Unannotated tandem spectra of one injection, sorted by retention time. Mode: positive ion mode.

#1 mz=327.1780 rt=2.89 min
mass/charge I
117.088 1457
120.998 972
149.055 769
175.129 890
178.072 972
179.099 850
203.103 1781
215.116 1133
217.085 890
250.996 567
257.916 1295
284.982 769
318.135 1255
325.167 1053
327.179 9999

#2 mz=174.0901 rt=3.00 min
mass/charge I
112.991 1025
115.002 742
132.915 601
133.055 989
134.063 1095
151.067 813
153.068 778
159.073 918
162.072 1095
163.029 1131
163.068 1236
168.912 424
174.090 9999

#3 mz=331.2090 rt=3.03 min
mass/charge I
329.194 3166
331.209 9999

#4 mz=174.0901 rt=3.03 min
mass/charge I
84.961 1090
98.999 827
105.036 1165
112.990 639
115.007 526
115.076 1316
130.997 1316
133.017 1165
137.131 1241
139.015 827
150.014 3195
150.069 1316
153.066 2556
154.081 1015
174.092 9999

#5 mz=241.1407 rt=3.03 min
mass/charge I
116.949 427
155.047 376
185.979 530
195.058 256
241.139 9999

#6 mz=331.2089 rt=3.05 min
mass/charge I
329.193 3591
331.209 9999

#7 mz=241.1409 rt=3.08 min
mass/charge I
85.027 608
100.084 608
127.036 779
143.091 779
148.117 560
161.081 657
163.148 535
168.057 632
180.002 560
186.992 560
193.147 608
199.968 730
202.109 851
217.054 632
219.120 730
224.081 803
229.092 584
241.142 9999

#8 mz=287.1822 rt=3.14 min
mass/charge I
98.974 312
99.043 371
125.965 742
155.106 566
169.122 352
199.178 586
204.949 391
215.134 625
229.057 586
241.108 566
245.063 293
267.182 371
268.091 586
285.170 1230
287.184 9999

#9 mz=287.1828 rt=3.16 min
mass/charge I
177.040 390
235.175 665
243.037 298
243.237 757
245.010 459
245.147 504
285.165 2293
287.181 9999

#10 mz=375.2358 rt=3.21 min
mass/charge I
89.064 737
142.092 629
145.025 607
163.017 390
169.086 825
193.121 564
195.136 521
228.132 607
236.107 651
260.107 521
274.083 369
288.942 304
325.199 499
329.132 499
343.200 390
366.095 304
375.235 9999

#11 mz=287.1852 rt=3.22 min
mass/charge I
100.941 606
105.066 666
162.969 637
189.988 606
202.963 788
228.100 515
244.996 879
245.057 364
247.069 697
253.032 697
256.067 757
281.141 1091
284.187 1243
285.013 545
285.170 2546
287.181 9999

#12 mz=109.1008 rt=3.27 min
mass/charge I
86.010 1561
87.001 967
96.008 1189
109.101 9999

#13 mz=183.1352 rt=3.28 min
mass/charge I
81.068 410
86.973 283
109.058 283
113.965 382
130.941 255
141.955 453
155.089 424
156.133 495
159.968 1103
162.049 396
165.090 622
167.108 396
172.066 255
177.978 410
183.135 9999

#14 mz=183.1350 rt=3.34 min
mass/charge I
118.936 284
122.107 434
127.111 359
137.105 374
141.953 569
150.055 359
151.949 284
156.141 419
159.934 284
159.969 1362
161.099 284
165.156 374
183.134 9999

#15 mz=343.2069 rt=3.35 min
mass/charge I
133.065 633
167.058 1033
183.137 567
195.141 867
197.076 467
241.104 600
242.075 933
275.150 666
289.117 400
331.003 533
341.228 633
343.211 9999

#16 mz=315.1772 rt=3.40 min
mass/charge I
105.032 580
129.018 580
149.055 1105
153.005 690
171.086 663
177.016 608
251.025 497
254.052 525
255.152 331
265.107 801
280.192 552
282.028 801
299.065 994
313.207 635
315.175 9999

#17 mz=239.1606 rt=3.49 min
mass/charge I
105.033 994
113.094 828
123.117 828
127.077 828
143.002 861
144.054 994
145.062 927
151.036 795
163.152 828
168.990 960
169.123 1225
171.121 927
185.100 927
193.135 795
218.957 927
219.045 861
221.190 828
239.161 9999

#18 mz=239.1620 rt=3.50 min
mass/charge I
95.085 576
99.972 781
101.056 446
105.033 520
109.099 836
119.109 539
123.116 967
143.090 428
166.987 465
168.978 520
175.118 632
179.077 595
180.000 576
184.138 428
187.072 465
194.986 428
213.980 428
239.161 9999

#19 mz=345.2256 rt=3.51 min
mass/charge I
105.043 1294
132.961 536
157.085 883
179.145 757
213.122 631
225.080 536
228.065 757
285.009 631
299.181 915
311.156 631
316.050 820
324.214 599
329.019 662
335.034 757
343.219 1545
345.222 9999

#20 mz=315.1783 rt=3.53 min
mass/charge I
93.070 673
99.041 673
123.114 817
138.015 529
145.049 625
149.049 649
149.062 745
152.073 697
173.113 601
177.050 673
202.108 505
212.011 505
228.155 481
247.117 481
255.151 481
313.160 9999
313.192 3051
315.177 4951

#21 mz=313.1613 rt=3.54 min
mass/charge I
123.120 449
145.039 412
146.055 262
177.087 271
183.990 271
185.081 262
190.128 346
191.118 262
202.105 664
234.115 337
250.094 290
251.057 290
253.143 440
256.130 290
265.040 309
279.062 262
311.179 346
313.162 9999

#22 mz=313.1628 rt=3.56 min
mass/charge I
102.059 464
117.037 427
143.092 518
149.056 327
179.005 291
183.972 291
202.105 709
216.129 637
226.074 327
232.156 300
237.109 291
246.143 309
247.031 382
267.159 446
291.069 309
311.172 500
311.233 318
313.162 9999

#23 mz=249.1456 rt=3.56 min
mass/charge I
99.074 987
101.055 954
103.071 625
194.101 493
197.014 888
201.991 921
207.059 1382
215.013 592
249.146 9999

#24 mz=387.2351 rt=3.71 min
mass/charge I
233.175 78
367.263 112
368.273 193
385.221 259
387.235 9999

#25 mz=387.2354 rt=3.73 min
mass/charge I
117.088 65
157.027 51
258.104 58
367.251 73
385.221 79
387.235 9999

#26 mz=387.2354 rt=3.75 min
mass/charge I
116.999 89
123.113 52
147.116 54
169.107 92
175.133 69
176.138 63
213.148 72
319.104 72
323.045 92
367.135 54
368.274 54
376.087 74
385.202 66
385.230 206
387.235 9999

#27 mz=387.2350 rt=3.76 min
mass/charge I
167.069 90
169.951 99
248.207 72
255.035 81
273.099 157
283.168 58
291.158 72
299.079 94
315.305 85
330.198 85
339.127 81
349.107 90
367.246 130
368.224 126
368.258 54
385.224 216
387.236 9999

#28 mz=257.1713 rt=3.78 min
mass/charge I
81.072 225
125.093 246
142.999 215
158.045 318
191.162 277
191.967 195
219.100 297
221.150 184
221.949 225
223.168 195
247.082 246
255.158 1527
257.172 9999

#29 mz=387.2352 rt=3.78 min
mass/charge I
144.043 259
174.977 248
177.050 637
202.107 259
211.163 205
285.186 302
292.196 162
293.214 237
329.187 507
353.054 270
367.253 227
385.235 237
387.236 9999

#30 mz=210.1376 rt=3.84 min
mass/charge I
115.004 1726
116.111 1372
125.094 941
135.077 823
142.073 2510
149.012 1059
162.091 2353
171.073 823
174.159 2118
181.117 1686
183.136 980
191.059 941
192.170 2744
193.160 471
198.826 706
203.111 1137
207.089 666
210.137 9999

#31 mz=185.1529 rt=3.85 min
mass/charge I
74.936 465
88.965 303
95.085 545
109.099 9999
111.081 384
124.120 566
125.025 444
149.130 1333
163.115 444
167.010 404
167.143 2282
168.139 323
169.086 404
169.121 404
181.125 525
185.156 788

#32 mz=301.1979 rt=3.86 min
mass/charge I
107.082 519
130.049 519
181.116 601
199.132 410
210.139 547
219.138 437
241.146 547
259.128 792
263.987 574
284.072 683
285.087 547
298.963 601
301.196 9999

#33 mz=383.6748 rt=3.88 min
mass/charge I
107.084 592
112.985 569
177.097 663
183.031 545
193.121 687
213.139 806
238.050 687
273.140 735
312.131 829
313.140 592
327.140 687
346.159 592
352.661 687
355.895 663
360.668 1161
374.671 2228
375.670 616
383.678 9999

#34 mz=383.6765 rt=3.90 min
mass/charge I
87.040 709
97.065 633
131.046 633
162.058 557
164.919 1089
190.071 709
213.030 709
213.145 1291
217.026 734
220.014 532
247.046 557
290.957 532
298.136 810
305.033 608
313.172 532
361.174 684
369.178 734
383.674 9999

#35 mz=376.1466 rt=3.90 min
mass/charge I
122.978 673
130.066 2179
155.010 641
170.061 641
189.079 833
193.013 673
208.026 705
234.903 577
253.092 673
283.105 513
293.094 609
294.090 577
320.712 769
331.946 641
355.133 994
357.191 1089
374.159 897
376.148 9999

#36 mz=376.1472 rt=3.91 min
mass/charge I
120.079 957
130.065 1584
182.049 825
196.076 825
198.015 1056
217.067 1286
237.101 825
245.063 825
248.173 858
265.094 990
283.113 792
290.113 825
294.129 1155
304.095 726
310.070 858
373.660 1286
374.153 891
376.146 9999

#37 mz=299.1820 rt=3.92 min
mass/charge I
107.084 1051
135.080 571
148.045 571
235.051 781
239.159 1231
250.099 841
267.015 841
269.127 810
280.154 360
299.182 9999

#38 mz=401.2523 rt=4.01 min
mass/charge I
87.043 1527
89.058 1084
139.068 1330
202.095 1133
242.955 1478
257.006 1330
296.974 739
307.855 936
318.888 1379
323.194 936
365.156 591
382.422 690
385.023 936
399.227 1034
401.250 9999

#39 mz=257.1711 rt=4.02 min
mass/charge I
103.017 901
109.092 871
125.100 810
137.118 841
145.046 901
149.035 810
159.084 871
177.005 991
201.254 871
203.119 1051
205.157 991
212.007 1141
219.081 961
243.147 1141
247.120 1051
250.155 931
255.154 2912
257.171 9999

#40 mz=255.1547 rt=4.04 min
mass/charge I
163.111 1286
177.056 1435
180.108 1089
194.180 1039
217.987 1188
236.948 940
255.156 9999

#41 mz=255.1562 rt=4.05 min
mass/charge I
101.056 507
113.058 402
177.095 472
193.157 402
198.003 437
202.107 629
204.100 437
206.070 525
210.049 384
227.125 507
238.035 402
239.198 402
241.109 664
243.157 384
245.011 437
250.157 454
251.163 437
255.157 9999

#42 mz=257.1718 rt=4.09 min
mass/charge I
84.050 549
98.984 537
109.062 349
127.018 287
145.049 362
161.063 437
178.133 287
184.135 662
192.089 412
198.080 275
202.107 512
215.124 399
229.054 387
231.130 449
251.110 412
254.096 562
255.154 1199
257.171 9999

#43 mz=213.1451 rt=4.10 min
mass/charge I
84.959 917
149.009 1965
149.947 1005
179.146 786
194.124 829
213.147 9999

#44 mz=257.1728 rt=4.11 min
mass/charge I
83.047 962
109.099 586
123.075 711
171.122 690
190.059 586
202.109 607
204.075 1527
214.020 565
216.111 669
217.127 523
226.070 586
229.001 649
234.147 732
240.055 795
249.061 523
251.150 983
255.150 837
257.173 9999

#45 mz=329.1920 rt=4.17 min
mass/charge I
90.977 1025
143.096 897
149.058 615
151.038 590
195.070 692
202.106 487
231.124 513
245.045 615
255.164 564
273.024 590
293.082 718
311.172 743
316.059 2666
319.669 641
323.067 615
325.964 769
327.205 1512
329.191 9999

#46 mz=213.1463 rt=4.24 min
mass/charge I
99.080 614
115.009 477
125.979 454
129.064 682
131.930 500
139.107 386
157.123 500
161.130 614
165.978 841
168.202 773
173.959 545
189.997 523
207.080 545
208.994 568
213.146 9999

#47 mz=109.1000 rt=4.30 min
mass/charge I
81.078 566
87.002 1698
90.902 647
96.010 782
105.017 755
109.100 9999

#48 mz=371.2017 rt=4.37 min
mass/charge I
81.068 330
95.084 531
101.057 311
122.071 384
154.062 677
207.129 403
228.054 330
267.104 421
267.124 549
289.099 513
293.988 293
311.190 311
312.150 330
317.102 384
348.971 549
353.968 1007
369.224 1300
371.202 9999

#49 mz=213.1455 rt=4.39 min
mass/charge I
97.067 1612
111.080 1152
125.984 1060
144.997 1106
151.111 553
172.970 1014
180.149 968
183.041 1428
201.069 829
213.144 9999

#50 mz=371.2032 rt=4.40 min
mass/charge I
149.098 1978
171.099 2418
180.075 4177
184.004 2418
190.066 3516
194.935 2418
198.995 1758
213.780 2198
252.909 2308
269.058 2198
269.102 2418
274.204 2638
282.106 1978
302.042 2638
330.024 2198
333.200 2638
346.129 1978
369.231 9999

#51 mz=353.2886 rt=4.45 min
mass/charge I
85.064 9999
86.094 565
87.079 1733
103.074 1936
121.084 1915
123.086 464
128.103 605
177.147 3427
178.152 383
207.023 504
223.213 383
224.140 464
229.127 403
253.014 464
271.181 484
284.189 423
319.111 544
351.201 968

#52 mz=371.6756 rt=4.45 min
mass/charge I
136.059 745
139.070 706
152.085 484
181.101 732
199.131 497
200.031 758
300.058 471
313.238 601
315.084 654
326.660 510
340.654 1150
343.081 3764
349.672 954
350.088 536
357.094 562
362.666 1177
369.214 771
371.676 9999

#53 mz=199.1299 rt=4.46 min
mass/charge I
81.029 9999
82.032 1230
111.040 2722
113.961 524
116.961 759
121.095 707
123.017 916
129.037 576
133.965 654
137.129 550
139.071 3979
146.962 550
163.107 812
165.173 576
174.972 576
179.063 759
194.912 759
195.938 550

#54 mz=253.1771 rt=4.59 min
mass/charge I
154.999 413
175.027 224
183.176 236
192.945 272
194.143 260
210.996 248
211.049 213
217.122 201
253.177 9999

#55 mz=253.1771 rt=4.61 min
mass/charge I
113.098 716
122.089 751
176.035 546
180.060 956
210.960 819
235.174 819
236.170 716
236.998 751
253.175 9999

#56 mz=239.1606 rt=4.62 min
mass/charge I
107.084 803
149.133 432
178.116 1543
195.138 679
221.160 741
221.185 771
223.133 525
239.162 9999

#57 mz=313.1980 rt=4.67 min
mass/charge I
105.066 107
107.092 84
123.116 227
149.062 99
159.061 89
167.146 79
171.066 76
175.086 82
198.790 89
199.111 79
261.128 82
270.766 107
277.050 71
279.165 97
285.093 74
306.703 97
311.186 395
313.198 9999

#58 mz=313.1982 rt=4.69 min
mass/charge I
99.044 76
115.064 82
143.097 93
149.059 121
168.102 78
202.107 269
209.103 84
217.985 71
229.953 76
232.134 65
257.068 91
261.832 74
269.987 76
272.120 108
296.993 67
311.183 206
311.214 80
313.198 9999

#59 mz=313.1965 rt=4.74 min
mass/charge I
101.026 1675
138.058 1466
139.009 1937
154.029 1256
180.054 1623
189.077 1727
197.061 2251
208.055 1204
216.123 1256
226.058 2042
254.058 9999
271.083 1727
282.052 7172
283.052 2566
284.037 1204
300.061 8271
311.175 1623
313.199 5497

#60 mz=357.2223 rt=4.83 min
mass/charge I
130.978 1081
247.183 1351
253.005 1351
264.991 630
276.954 721
279.029 901
282.971 1171
287.012 766
297.017 766
298.986 766
301.067 630
313.129 1396
317.992 586
329.094 1081
333.008 766
351.225 1261
355.280 676
357.220 9999

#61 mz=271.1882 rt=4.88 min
mass/charge I
109.099 982
190.170 744
205.203 417
209.072 833
225.041 536
233.160 565
240.052 863
251.176 744
264.937 923
271.187 9999

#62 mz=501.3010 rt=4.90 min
mass/charge I
115.080 1478
117.093 3618
175.130 2646
188.969 856
233.174 1012
238.041 1167
262.990 973
345.107 1167
372.001 934
389.249 1012
403.072 1089
414.655 1517
448.020 1128
483.347 1128
483.374 1050
498.315 1012
498.375 1401
501.297 9999

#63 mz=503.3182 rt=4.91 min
mass/charge I
118.096 223
161.133 197
175.132 241
184.132 277
227.050 206
233.173 179
261.135 232
271.157 197
292.224 188
293.213 188
318.930 313
351.095 179
432.012 170
445.320 188
484.356 161
495.320 188
501.304 3476
503.320 9999

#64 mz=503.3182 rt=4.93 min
mass/charge I
117.089 121
233.172 90
375.050 65
409.008 80
420.423 61
425.007 75
454.280 79
460.267 88
469.806 61
473.847 79
483.345 107
498.366 178
499.368 65
500.387 142
501.298 1058
501.346 92
501.385 67
503.320 9999

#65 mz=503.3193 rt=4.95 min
mass/charge I
116.077 51
161.131 62
175.132 53
233.169 54
292.224 71
309.238 53
337.095 53
354.985 53
440.676 53
481.153 68
483.360 81
498.315 56
498.366 200
499.367 54
500.387 56
501.304 419
503.320 9999

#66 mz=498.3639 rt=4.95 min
mass/charge I
115.073 3427
117.090 9999
117.111 1036
158.125 964
173.118 2214
175.131 2749
181.079 893
188.958 964
231.162 1821
232.165 1428
233.174 2571
290.205 1428
292.214 1000
307.202 1250
310.223 1107
337.902 1107
481.076 1178
498.359 7787

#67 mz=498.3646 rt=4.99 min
mass/charge I
115.074 2438
117.090 2968
175.134 3198
231.154 2031
233.177 1131
283.061 654
289.193 671
291.215 1042
405.284 1042
423.314 813
444.282 671
447.070 689
463.330 1926
463.389 618
477.273 636
481.342 1060
483.351 1113
498.366 9999

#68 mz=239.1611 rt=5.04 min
mass/charge I
80.947 463
97.060 463
106.075 765
143.023 704
143.104 503
158.027 724
165.089 825
175.043 604
183.098 9999
184.104 965
192.007 503
220.178 503
223.060 523
227.057 483
228.014 543
228.924 503
235.095 624
239.161 6196

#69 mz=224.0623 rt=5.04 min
mass/charge I
98.987 2242
123.080 2242
138.018 2990
161.131 2710
171.013 2150
173.083 2150
189.125 2150
190.996 4017
196.974 1962
205.161 2242
206.115 2896
207.031 6542
208.143 2804
209.010 9999
209.034 2523
209.954 2523
210.011 2710
212.007 2804

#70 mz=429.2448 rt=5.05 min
mass/charge I
147.081 585
177.005 483
232.977 560
233.188 636
276.934 560
285.170 916
299.006 560
322.823 432
346.958 483
359.115 280
367.164 636
401.274 611
427.201 712
427.247 916
427.285 662
429.247 9999

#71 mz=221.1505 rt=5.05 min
mass/charge I
95.085 2878
143.037 2121
165.128 3940
181.043 4243
190.997 3029
207.032 9999
209.018 2575
210.013 3181
221.152 7421

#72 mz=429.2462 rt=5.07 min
mass/charge I
102.098 590
107.087 499
116.000 408
199.094 793
231.062 657
239.157 635
251.045 385
259.120 567
280.997 363
292.990 408
296.130 453
318.677 385
345.132 476
357.063 590
382.293 385
427.219 748
427.267 1587
429.244 9999

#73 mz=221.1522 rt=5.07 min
mass/charge I
88.966 4231
133.050 5576
149.026 5190
158.027 5385
162.009 3654
175.075 3845
177.050 4614
177.068 6347
191.001 4423
207.028 8271
209.011 9999

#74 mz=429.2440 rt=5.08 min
mass/charge I
163.028 563
215.121 563
224.159 986
245.161 1232
248.055 739
250.901 915
263.017 669
316.045 986
316.223 704
339.814 563
368.047 845
370.232 633
384.252 1373
386.023 845
387.067 669
427.223 633
427.269 5283
429.246 9999

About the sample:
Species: Citrus sinensis
Acquired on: maXis 4G
Preparation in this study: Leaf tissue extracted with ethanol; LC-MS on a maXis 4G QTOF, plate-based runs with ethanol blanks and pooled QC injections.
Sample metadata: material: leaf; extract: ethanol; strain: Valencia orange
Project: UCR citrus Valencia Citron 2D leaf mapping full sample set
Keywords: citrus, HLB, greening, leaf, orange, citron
